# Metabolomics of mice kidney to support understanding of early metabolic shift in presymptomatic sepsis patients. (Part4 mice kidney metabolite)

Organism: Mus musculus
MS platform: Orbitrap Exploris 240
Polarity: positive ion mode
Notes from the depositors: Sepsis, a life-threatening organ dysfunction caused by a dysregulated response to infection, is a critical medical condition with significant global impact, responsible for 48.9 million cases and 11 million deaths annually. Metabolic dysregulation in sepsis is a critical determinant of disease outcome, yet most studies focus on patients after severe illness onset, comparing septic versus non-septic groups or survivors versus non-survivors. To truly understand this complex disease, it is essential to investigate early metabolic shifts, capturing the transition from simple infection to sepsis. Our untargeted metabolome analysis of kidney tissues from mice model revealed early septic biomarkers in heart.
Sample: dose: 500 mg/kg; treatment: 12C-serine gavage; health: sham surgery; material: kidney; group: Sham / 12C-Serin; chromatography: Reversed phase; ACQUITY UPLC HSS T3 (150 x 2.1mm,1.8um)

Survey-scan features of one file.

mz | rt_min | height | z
751.402 | 7.24 | 5.0e5 | 2
777.436 | 7.24 | 4.2e5 | 2
778.192 | 7.24 | 4.1e5 | -
689.395 | 7.24 | 4.0e5 | 3
101.060 | 7.24 | 3.4e5 | -
392.255 | 7.25 | 5.7e5 | -
669.112 | 7.26 | 2.0e6 | -
791.671 | 7.26 | 8.5e5 | 2
876.257 | 7.26 | 7.1e5 | -
791.420 | 7.26 | 6.4e5 | 2
876.459 | 7.26 | 5.3e5 | -
891.483 | 7.26 | 5.2e5 | -
863.213 | 7.26 | 4.9e5 | 2
730.551 | 7.26 | 3.3e5 | -
777.058 | 7.26 | 3.1e5 | -
239.149 | 7.26 | 2.2e5 | -
532.327 | 7.27 | 1.7e6 | 3
668.861 | 7.27 | 1.2e6 | 2
775.429 | 7.27 | 1.1e6 | 3
88.021 | 7.27 | 1.0e6 | -
669.613 | 7.27 | 7.3e5 | -
151.112 | 7.27 | 6.6e5 | -
179.107 | 7.27 | 6.4e5 | -
797.988 | 7.27 | 6.4e5 | -
181.071 | 7.27 | 4.7e5 | -
133.101 | 7.27 | 4.6e5 | -
202.144 | 7.27 | 4.3e5 | -
163.060 | 7.27 | 3.5e5 | -
223.130 | 7.27 | 3.5e5 | -
776.041 | 7.27 | 2.9e5 | -
730.719 | 7.27 | 2.0e5 | -
211.094 | 7.29 | 2.0e6 | -
231.207 | 7.29 | 1.9e6 | -
690.870 | 7.29 | 1.4e6 | 2
690.619 | 7.29 | 9.2e5 | 2
189.112 | 7.29 | 7.9e5 | -
171.102 | 7.29 | 7.5e5 | -
203.128 | 7.29 | 6.9e5 | -
775.935 | 7.29 | 6.9e5 | -
225.043 | 7.29 | 6.0e5 | -
